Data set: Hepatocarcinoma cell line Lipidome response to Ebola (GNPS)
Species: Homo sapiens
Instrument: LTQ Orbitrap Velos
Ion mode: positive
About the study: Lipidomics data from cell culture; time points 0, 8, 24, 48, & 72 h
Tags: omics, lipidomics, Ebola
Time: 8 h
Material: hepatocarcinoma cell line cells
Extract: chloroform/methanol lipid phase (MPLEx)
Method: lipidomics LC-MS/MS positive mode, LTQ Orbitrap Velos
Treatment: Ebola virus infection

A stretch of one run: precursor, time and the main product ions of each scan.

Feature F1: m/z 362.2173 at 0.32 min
# large [above 20% of base peak]
345.1644	344.3145
# small [below 20%]
327.1627	215.1498	157.0655	123.1391	115.1126	113.0779	101.1335	98.9980

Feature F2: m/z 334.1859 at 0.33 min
# large [above 20% of base peak]
317.2056	316.2264	171.1511	169.0900	167.0889	115.0746	111.0437	109.1361	101.1101	99.1368

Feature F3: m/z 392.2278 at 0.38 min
# large [above 20% of base peak]
375.2565	374.1292	357.1453	157.0665	113.0952	99.0343
# small [below 20%]
341.2178	329.2780	171.1702	97.0630

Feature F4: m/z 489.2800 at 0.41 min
# large [above 20% of base peak]
480.9143	472.3246	471.3878	470.7500	454.3580	453.3089	401.3180	391.1983	369.3376	359.2826

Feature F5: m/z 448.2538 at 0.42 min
# large [above 20% of base peak]
431.2365	430.3355	413.0680	318.1704	169.0858
# small [below 20%]
157.0267	115.1312	113.0187	99.0683	97.0749

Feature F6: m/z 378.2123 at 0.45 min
# large [above 20% of base peak]
361.2497	360.2342	343.3472	248.0378	157.0646	115.0269	113.1514	111.1006	99.0356	97.0347

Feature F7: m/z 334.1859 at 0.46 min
# large [above 20% of base peak]
317.2030	316.2716	299.2563	171.1519	169.1521	101.1326
# small [below 20%]
167.1697	149.0867	115.1279	113.0917

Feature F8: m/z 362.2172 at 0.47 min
# large [above 20% of base peak]
345.3210	99.0355	97.1188
# small [below 20%]
344.3145	327.2038	287.2956	157.1709	141.1563	115.0878	113.0805

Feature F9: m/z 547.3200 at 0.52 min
# large [above 20% of base peak]
530.3091	529.2077	512.3870	487.3833	459.3888	449.1302	427.3473	417.2822
# small [below 20%]
536.2261	511.3588

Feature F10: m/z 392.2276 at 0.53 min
# large [above 20% of base peak]
375.1825	374.2821	357.2745	99.0527
# small [below 20%]
373.3176	329.2150	157.1109	115.0758	113.0667	97.0274

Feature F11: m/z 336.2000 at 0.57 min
# large [above 20% of base peak]
319.2761	318.3116
# small [below 20%]
301.3117	300.3620	294.2781	290.2871	276.2338	222.2451	206.1269	97.1346

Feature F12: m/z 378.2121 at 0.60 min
# large [above 20% of base peak]
361.1964	360.2571	248.2154	157.1166	141.1700	123.0911	115.1002	113.1343	99.1372	97.1281

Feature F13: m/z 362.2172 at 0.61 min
# large [above 20% of base peak]
345.2165	344.3136
# small [below 20%]
327.3370	232.1837	157.1714	113.1357	111.0912	101.0735	99.0364	97.1034

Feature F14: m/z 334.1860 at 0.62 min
# large [above 20% of base peak]
317.2809	316.3044	299.1477	115.1397	109.0774	99.1275	97.0582
# small [below 20%]
157.1603	113.0874	101.0938

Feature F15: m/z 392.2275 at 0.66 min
# large [above 20% of base peak]
375.1729	374.2588	357.1351	329.1613	157.0280	113.0583	99.0632
# small [below 20%]
123.1196	115.0646	97.0558

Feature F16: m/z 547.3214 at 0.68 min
# large [above 20% of base peak]
530.3803	529.4603	528.7936	512.3792	489.4140	487.2746	459.3278	449.1672	427.2938	417.3593

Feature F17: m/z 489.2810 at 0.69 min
# large [above 20% of base peak]
480.7341	472.3055	471.2445
# small [below 20%]
454.3540	453.4539	429.1816	401.3665	369.2812	359.2191	357.1710

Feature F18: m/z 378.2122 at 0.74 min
# large [above 20% of base peak]
361.2215	360.1887	248.1627	157.1326	141.0435	115.0065	113.0401	111.0985	101.0608	99.0244

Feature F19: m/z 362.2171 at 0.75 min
# large [above 20% of base peak]
345.1605	344.2828
# small [below 20%]
327.2139	157.0542	123.0735	115.1048	113.0552	101.0524	99.0761	97.0703

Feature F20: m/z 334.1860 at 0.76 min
# large [above 20% of base peak]
317.2111	316.2658	171.1799	169.0683	113.0735	101.0622
# small [below 20%]
299.1424	167.2037	115.1047	99.1167

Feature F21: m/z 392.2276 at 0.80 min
# large [above 20% of base peak]
375.1662	374.2909	357.1560	157.0938	127.0269	115.1276	113.0891	99.1212	97.0968
# small [below 20%]
123.1157

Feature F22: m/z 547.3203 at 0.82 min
# large [above 20% of base peak]
530.3383	529.2680	449.1525	427.2439	417.2780
# small [below 20%]
512.3633	503.2458	489.0484	487.4074	459.3370

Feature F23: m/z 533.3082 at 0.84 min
# large [above 20% of base peak]
524.9963	516.3670	515.3255	498.3655	475.3910	473.3801	435.1368	413.2818	403.3147	343.1640

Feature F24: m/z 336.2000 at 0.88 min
# large [above 20% of base peak]
319.2267	318.2838
# small [below 20%]
301.2138	300.1592	278.1753	221.8900	218.2381	123.1490	115.1498	95.1304

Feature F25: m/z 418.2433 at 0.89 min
# large [above 20% of base peak]
401.1966	392.0988	359.1826	357.6679	296.7709	188.7929	137.0963	115.0755	99.0441	97.0644

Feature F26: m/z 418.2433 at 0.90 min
# large [above 20% of base peak]
402.2873	401.1890	359.3179
# small [below 20%]
373.2565	361.2355	357.2744	347.4029	345.1925	321.1440	299.1387

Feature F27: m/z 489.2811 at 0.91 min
# large [above 20% of base peak]
480.7866	472.3188	471.2058	359.1393
# small [below 20%]
454.2944	453.4668	431.4880	401.3491	391.0521	369.2688

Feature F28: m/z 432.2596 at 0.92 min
# large [above 20% of base peak]
416.3430	415.3581
# small [below 20%]
414.4257	398.2949	397.3171	387.3111	375.2742	373.2492	303.1422	123.1211

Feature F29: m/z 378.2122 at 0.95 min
# large [above 20% of base peak]
361.2205	360.2621	248.1967	141.1193	123.1373	115.0599	113.1104	111.1381	99.1288	97.0577

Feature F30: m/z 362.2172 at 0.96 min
# large [above 20% of base peak]
345.2853	344.3936	99.1202
# small [below 20%]
327.0808	157.1484	123.1133	113.1169	111.0965	101.1275	97.0696

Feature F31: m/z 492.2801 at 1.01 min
# large [above 20% of base peak]
475.2622	474.2996	457.2625	432.3550	362.2295	157.0969	123.0112	113.0640
# small [below 20%]
473.3600	404.1620

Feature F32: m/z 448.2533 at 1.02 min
# large [above 20% of base peak]
431.1717	430.2781	413.2258	318.1811	169.0338	115.0792
# small [below 20%]
371.1856	157.0255	141.0729	123.0684

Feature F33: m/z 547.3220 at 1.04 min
# large [above 20% of base peak]
530.2568	529.3455	528.6642	489.3910	487.2719	427.2686	417.2561
# small [below 20%]
511.4213	503.2634	459.3361

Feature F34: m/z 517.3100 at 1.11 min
# large [above 20% of base peak]
500.2463	499.2869	482.2381	459.3371	457.2739	429.3377	419.1568	397.2550	387.1802	327.3310

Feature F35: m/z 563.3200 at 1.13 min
# large [above 20% of base peak]
546.3298	545.3810	544.6500	528.4677	527.2266	505.3363	503.2344	465.0865	433.2404	432.2952

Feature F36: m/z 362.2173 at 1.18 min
# large [above 20% of base peak]
345.2165	344.4279	99.0392
# small [below 20%]
327.2142	232.1595	157.0983	123.1289	113.0993	101.0911	97.1357

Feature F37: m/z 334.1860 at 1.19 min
# large [above 20% of base peak]
317.2144	316.1987	171.0467	115.0420
# small [below 20%]
299.1926	169.0800	157.1682	113.0373	101.0520	99.1068

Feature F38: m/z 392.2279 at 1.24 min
# large [above 20% of base peak]
375.1996	374.3671	373.6851	357.2563	157.1680	113.0549	99.0676	97.0535
# small [below 20%]
329.3442	123.1613

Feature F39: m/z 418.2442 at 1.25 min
# large [above 20% of base peak]
402.2910	401.1796	359.2808
# small [below 20%]
384.3412	383.2465	373.2174	361.1939	345.3014	321.1097	319.2124

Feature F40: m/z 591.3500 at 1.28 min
# large [above 20% of base peak]
574.2247	573.4531	572.8287	556.3729	533.4119	531.3610	529.4336	493.2296	461.3137	387.3388

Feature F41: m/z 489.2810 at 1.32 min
# large [above 20% of base peak]
480.8748	472.2840	471.2261	429.2325	401.2192	359.2026
# small [below 20%]
431.3170	391.1669	369.2170	357.3256

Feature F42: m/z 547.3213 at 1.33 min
# large [above 20% of base peak]
530.2840	529.1377	512.3594	459.3095	417.2624
# small [below 20%]
547.3291	489.3497	473.3854	449.1002	311.3552

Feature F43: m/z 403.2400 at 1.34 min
# large [above 20% of base peak]
386.1541	385.1793
# small [below 20%]
368.2743	357.2599	345.1900	343.2930	305.0907	283.1393	271.0925	255.1337

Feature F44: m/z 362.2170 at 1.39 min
# large [above 20% of base peak]
345.1852	113.0783	99.0636	97.1229
# small [below 20%]
327.1831	157.1177	123.0947	115.0276	111.1264	101.1112

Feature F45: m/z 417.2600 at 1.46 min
# large [above 20% of base peak]
401.2274	400.2937	383.2143
# small [below 20%]
373.1272	355.2905	341.2881	169.1495	157.0531	113.0778	99.1291

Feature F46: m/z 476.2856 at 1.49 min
# large [above 20% of base peak]
460.2704	459.3012
# small [below 20%]
458.4460	442.3078	441.3326	419.2402	417.2592	357.1469	347.2817	123.1158

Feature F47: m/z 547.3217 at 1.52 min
# large [above 20% of base peak]
530.4020	529.2377	489.3910	487.3636	417.2629
# small [below 20%]
512.4335	473.3358	449.2162	427.1882	311.2672

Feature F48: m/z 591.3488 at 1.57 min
# large [above 20% of base peak]
574.4798	573.4446	556.4049	533.4170	531.3381	493.2195	461.1836
# small [below 20%]
547.4113	503.0474	291.1531

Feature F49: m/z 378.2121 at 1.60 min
# large [above 20% of base peak]
361.2283	360.3716	248.1824	157.1059	115.0464	113.0931	111.1017	101.0834	99.0528	97.1276

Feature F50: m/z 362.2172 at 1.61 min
# large [above 20% of base peak]
345.1733	344.2560	113.1178
# small [below 20%]
157.0468	123.1421	115.1289	111.1438	101.0482	99.0858	97.0900

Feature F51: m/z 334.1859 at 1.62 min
# large [above 20% of base peak]
317.2347	316.3258	171.1534	169.1241	113.1373	101.0840	97.1287
# small [below 20%]
167.1812	157.0826	115.0552

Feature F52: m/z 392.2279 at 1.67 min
# large [above 20% of base peak]
375.2207	374.3181	357.2521	157.1042	113.1039	99.0277
# small [below 20%]
373.2696	262.2559	115.1164	97.1296

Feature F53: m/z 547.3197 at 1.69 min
# large [above 20% of base peak]
530.3110	529.3381	528.5005	512.4122	489.2615	487.3205	459.2839	449.1175	427.2297	417.2510

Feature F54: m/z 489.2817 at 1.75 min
# large [above 20% of base peak]
481.0376	472.2505	471.2448	359.2351
# small [below 20%]
454.2616	453.4574	445.2975	431.1728	429.1873	369.2679

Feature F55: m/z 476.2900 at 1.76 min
# large [above 20% of base peak]
459.2598	458.4699
# small [below 20%]
457.4398	441.3496	416.4205	399.2624	346.2471	157.1429	123.1209	113.0927

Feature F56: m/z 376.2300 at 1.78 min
# large [above 20% of base peak]
359.1884	358.3211	341.1144	157.0084	99.0308
# small [below 20%]
299.1986	169.2008	115.1438	113.0612	97.0655

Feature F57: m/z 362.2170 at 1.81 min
# large [above 20% of base peak]
345.1890	99.0488
# small [below 20%]
327.1402	232.1591	157.1337	123.0584	115.1325	113.0496	101.0736	97.1210

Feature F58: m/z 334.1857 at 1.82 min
# large [above 20% of base peak]
317.1704	316.3318	271.2383	171.1403	169.0165	167.1462	157.1085	99.0592	97.1065
# small [below 20%]
123.1184

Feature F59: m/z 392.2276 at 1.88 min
# large [above 20% of base peak]
375.2171	374.2867	357.1957	329.1740	157.1362	113.0202	99.0455	97.0893
# small [below 20%]
115.0636	111.1428

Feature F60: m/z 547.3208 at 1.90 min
# large [above 20% of base peak]
530.3262	529.4725	487.3800	449.3069	417.2343
# small [below 20%]
528.7303	489.3984	459.3264	427.3322	237.2306

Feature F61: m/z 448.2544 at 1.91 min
# large [above 20% of base peak]
431.2544	430.4433	413.2794	318.2049	169.1287	115.1479	99.0935
# small [below 20%]
157.0315	109.1296	97.1281

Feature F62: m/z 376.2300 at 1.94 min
# large [above 20% of base peak]
359.1725	358.3399	341.1626	157.0675	99.0130
# small [below 20%]
299.1524	169.2110	115.1107	113.0444	97.0090

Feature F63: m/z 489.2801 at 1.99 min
# large [above 20% of base peak]
480.8103	472.2803	471.3092
# small [below 20%]
454.3609	429.2165	415.3876	401.3290	391.1838	369.3088	359.2592

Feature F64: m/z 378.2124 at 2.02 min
# large [above 20% of base peak]
361.1392	360.1640	248.1635	157.0042	141.1120	123.1569	115.0360	113.1123	99.1007	97.0386

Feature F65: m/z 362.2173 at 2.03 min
# large [above 20% of base peak]
345.2254
# small [below 20%]
327.1987	232.2015	181.1641	157.1447	123.1062	115.1291	101.0677	99.0454	97.1296

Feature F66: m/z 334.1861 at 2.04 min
# large [above 20% of base peak]
317.2250	316.2429	299.2496	171.1685	169.1570	157.1692	149.1635	131.1340	115.1394	113.1388

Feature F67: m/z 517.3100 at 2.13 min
# large [above 20% of base peak]
500.3024	499.3894	482.3624	457.2444	419.0572	397.1916	387.2930
# small [below 20%]
481.5880	285.0001	255.1631

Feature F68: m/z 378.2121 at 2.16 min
# large [above 20% of base peak]
361.1855	360.2707	342.1107	248.1235	157.1443	141.1020	123.1043	115.1414	111.1441	99.0528

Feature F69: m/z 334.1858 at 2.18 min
# large [above 20% of base peak]
317.2184	316.2275	149.0909	99.0440
# small [below 20%]
299.3084	256.2477	169.1210	167.1810	157.1510	124.9577

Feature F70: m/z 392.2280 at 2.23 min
# large [above 20% of base peak]
375.1853	374.2680	357.1901	157.1101	113.0472	99.1199
# small [below 20%]
373.4220	123.0525	115.1414	111.1344

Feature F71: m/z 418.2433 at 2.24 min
# large [above 20% of base peak]
402.1558	401.2217
# small [below 20%]
384.2280	383.2246	377.3850	373.3378	361.3167	359.2882	123.1662	99.1232

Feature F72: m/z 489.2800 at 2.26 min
# large [above 20% of base peak]
480.8203	472.2392	471.1794	359.2945
# small [below 20%]
454.1758	453.2027	445.3253	443.2959	431.2749	369.1841

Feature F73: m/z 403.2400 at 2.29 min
# large [above 20% of base peak]
386.2074	385.2472	343.1958
# small [below 20%]
368.2358	367.2679	357.3049	340.3540	329.1438	271.1751	255.0171

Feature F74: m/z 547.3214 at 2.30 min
# large [above 20% of base peak]
530.3022	529.2183	512.3515	417.2275
# small [below 20%]
511.3633	503.3921	501.2621	489.4038	487.3301	459.4354

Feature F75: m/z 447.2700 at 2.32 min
# large [above 20% of base peak]
431.3111	430.4129	413.2727	318.2253	169.1762	99.0582
# small [below 20%]
371.3292	157.0101	123.1616	115.0930

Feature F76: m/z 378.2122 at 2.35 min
# large [above 20% of base peak]
361.2361	360.2672	248.2149	157.0710	141.1373	115.0533	113.1323	101.1014	99.1085	97.1145

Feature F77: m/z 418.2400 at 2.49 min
# large [above 20% of base peak]
401.2662	383.2569
# small [below 20%]
399.7203	367.1856	358.3344	351.2440	341.2889	157.1182	99.0726	97.0894

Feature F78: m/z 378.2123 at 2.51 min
# large [above 20% of base peak]
361.1852	360.2943	248.1952	157.1510	141.1235	123.1262	115.0856	101.0335	99.0540	97.0879

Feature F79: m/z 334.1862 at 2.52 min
# large [above 20% of base peak]
317.1895	316.2056	171.1111	169.1039	157.1396	115.0930	113.1025	101.1002
# small [below 20%]
167.1529	149.1522

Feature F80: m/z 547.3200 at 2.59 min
# large [above 20% of base peak]
530.3546	529.3029	503.4129	489.3138	487.1715	459.4420	417.1866	311.2491
# small [below 20%]
512.3243	133.1478

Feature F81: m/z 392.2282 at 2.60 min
# large [above 20% of base peak]
375.1998	374.3173	357.2797	337.0338	320.2301	157.0584	113.0423	99.0912
# small [below 20%]
332.2839	97.1131

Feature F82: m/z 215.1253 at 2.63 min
# large [above 20% of base peak]
197.1072
# small [below 20%]
198.1935	187.1817	185.1811	173.1290	172.2204	171.1611	123.1520	103.0728	97.1102

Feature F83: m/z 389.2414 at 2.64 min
# large [above 20% of base peak]
288.2147
# small [below 20%]
372.2002	371.1257	357.2633	314.2278	311.2607	243.1583	199.1360	185.1340

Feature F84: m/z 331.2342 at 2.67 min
# large [above 20% of base peak]
256.2078	199.1604	187.1176
# small [below 20%]
299.1732	257.1760	201.1390	200.0800

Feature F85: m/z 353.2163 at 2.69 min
# large [above 20% of base peak]
335.2190	321.1943
# small [below 20%]
293.2373	291.1516	265.1968	252.2217	223.1703	207.1912	181.1064	169.1397

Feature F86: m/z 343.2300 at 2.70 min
# large [above 20% of base peak]
343.2347	201.1604	199.1449	116.0708
# small [below 20%]
197.1292	159.1134	130.0867

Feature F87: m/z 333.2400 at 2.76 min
# large [above 20% of base peak]
258.2361	187.1553	186.1678	185.1358
# small [below 20%]
257.2746	256.2498	201.1357	200.1740	199.2014	189.2205

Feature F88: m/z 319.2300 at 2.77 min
# large [above 20% of base peak]
319.2346	187.1445
# small [below 20%]
116.0708

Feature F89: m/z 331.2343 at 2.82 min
# large [above 20% of base peak]
199.1440	185.1310
# small [below 20%]
256.1847	187.1157

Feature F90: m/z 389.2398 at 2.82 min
# large [above 20% of base peak]
288.1951
# small [below 20%]
357.2417	314.2484	243.1104	211.1268	199.1566	185.1307

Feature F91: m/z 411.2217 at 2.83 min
# large [above 20% of base peak]
393.3214	392.2364	379.2542	351.2700	337.1680	329.1258	323.2240	281.1932	279.2877	223.2122

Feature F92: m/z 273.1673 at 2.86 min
# large [above 20% of base peak]
255.2184	185.1433
# small [below 20%]
256.1281	245.1948	231.1603	215.2181	213.1841	193.2337	187.2154	173.1133

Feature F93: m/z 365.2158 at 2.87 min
# large [above 20% of base peak]
347.2701	333.2502	305.1797	278.2384	277.0976	252.1909	251.1780
# small [below 20%]
319.3036	264.1671	193.1842

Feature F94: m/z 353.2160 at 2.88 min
# large [above 20% of base peak]
335.2035	321.1748	295.1770	293.2133	265.0821	253.1494	223.0889
# small [below 20%]
307.2842	181.1550	123.0556

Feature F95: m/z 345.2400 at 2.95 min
# large [above 20% of base peak]
203.1505	202.1994	201.1128

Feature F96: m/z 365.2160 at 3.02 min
# large [above 20% of base peak]
365.2164	347.2627	333.2872	252.3085
# small [below 20%]
329.2752	319.2150	305.1308	278.2237	277.2213	264.2009

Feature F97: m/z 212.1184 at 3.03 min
# large [above 20% of base peak]
194.2278	147.1345
# small [below 20%]
195.7954	195.1708	177.2111	170.1527	152.1029	94.0659

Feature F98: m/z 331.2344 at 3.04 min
# large [above 20% of base peak]
199.1534	185.1349
# small [below 20%]
256.2319	187.1686

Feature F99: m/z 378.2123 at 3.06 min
# large [above 20% of base peak]
361.2274	360.2361	248.2030	157.1617	115.0220	113.1459	111.0515	101.0757	99.0476	97.1147

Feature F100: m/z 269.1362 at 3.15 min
# large [above 20% of base peak]
251.2036	233.2810	123.1049
# small [below 20%]
237.2598	227.0821	223.2232	209.1212	191.1704	181.1681	169.1308

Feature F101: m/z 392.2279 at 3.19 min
# large [above 20% of base peak]
375.1719	374.3116	373.4048	357.2853	347.2999	337.0187	157.1457	113.0757	99.1317
# small [below 20%]
356.3112

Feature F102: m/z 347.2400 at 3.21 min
# large [above 20% of base peak]
329.2119	229.1255
# small [below 20%]
330.1940	247.1055	211.0778	193.1984	147.0859	129.0854

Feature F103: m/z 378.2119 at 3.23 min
# large [above 20% of base peak]
361.2457	360.2315	318.1041	248.1808	157.1223	141.0865	123.1410	115.0942	101.1403	99.0358

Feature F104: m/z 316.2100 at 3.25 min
# large [above 20% of base peak]
299.1591	298.2209	146.1216
# small [below 20%]
316.2104	281.0749	271.1704	239.1694	189.0890	169.1850

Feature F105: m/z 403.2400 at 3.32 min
# large [above 20% of base peak]
386.2844	385.3226	329.1412
# small [below 20%]
367.3376	357.0223	347.1449	345.1020	343.2635	283.1325	255.1343

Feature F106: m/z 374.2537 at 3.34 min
# large [above 20% of base peak]
374.2545	146.1179	113.0599

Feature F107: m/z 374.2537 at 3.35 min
# large [above 20% of base peak]
146.1440	113.0606
# small [below 20%]
357.2216	339.2497

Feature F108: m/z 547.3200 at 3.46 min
# large [above 20% of base peak]
530.3102	529.2952	512.4026	489.3307	487.3282	473.3528	459.3676	449.1910	417.2635
# small [below 20%]
538.7009

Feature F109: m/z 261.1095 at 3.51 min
# large [above 20% of base peak]
244.1898	243.1416	203.2153
# small [below 20%]
233.1736	219.2283	217.1792	215.1727	205.1507	201.2296	149.1351

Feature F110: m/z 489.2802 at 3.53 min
# large [above 20% of base peak]
480.8795	472.2621	471.4147	470.7297	429.2314
# small [below 20%]
454.3513	453.2622	401.3589	391.1904	359.1897

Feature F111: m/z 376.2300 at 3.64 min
# large [above 20% of base peak]
359.1796	358.3415	341.0953	157.1698	99.0467
# small [below 20%]
169.1856	123.1308	113.1392	111.0509	97.0518

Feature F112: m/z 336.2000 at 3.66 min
# large [above 20% of base peak]
319.1531	318.1654
# small [below 20%]
301.2155	300.3228	290.2790	278.1331	222.1635	164.1881	114.9684	97.0025

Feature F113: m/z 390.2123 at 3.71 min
# large [above 20% of base peak]
373.2070	113.0309
# small [below 20%]
372.4058	355.1962	345.1827	313.2512	185.0873	123.0648	115.0407	99.0239

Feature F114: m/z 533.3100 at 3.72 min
# large [above 20% of base peak]
524.8239	516.2729	515.3703	498.2894	473.2029	435.2443	403.2310
# small [below 20%]
514.6218	475.3224	343.1622

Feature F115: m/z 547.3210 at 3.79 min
# large [above 20% of base peak]
530.2789	529.2985	489.4111	487.2794	417.2234
# small [below 20%]
515.3248	512.4968	459.2675	427.1784	311.2918

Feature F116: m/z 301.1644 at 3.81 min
# large [above 20% of base peak]
284.2846	283.3000	255.1629
# small [below 20%]
282.3134	243.1527	227.2030	213.1977	159.1378	113.1328	109.0779

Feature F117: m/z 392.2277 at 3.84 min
# large [above 20% of base peak]
375.1836	374.2994	357.2264	157.0413	113.1266	99.0363
# small [below 20%]
373.4341	332.2476	115.1207	97.0508

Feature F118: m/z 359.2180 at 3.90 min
# large [above 20% of base peak]
342.2161	341.1968	313.2825
# small [below 20%]
323.2824	315.2093	271.2154	261.2103	255.1968	227.1562	213.2408
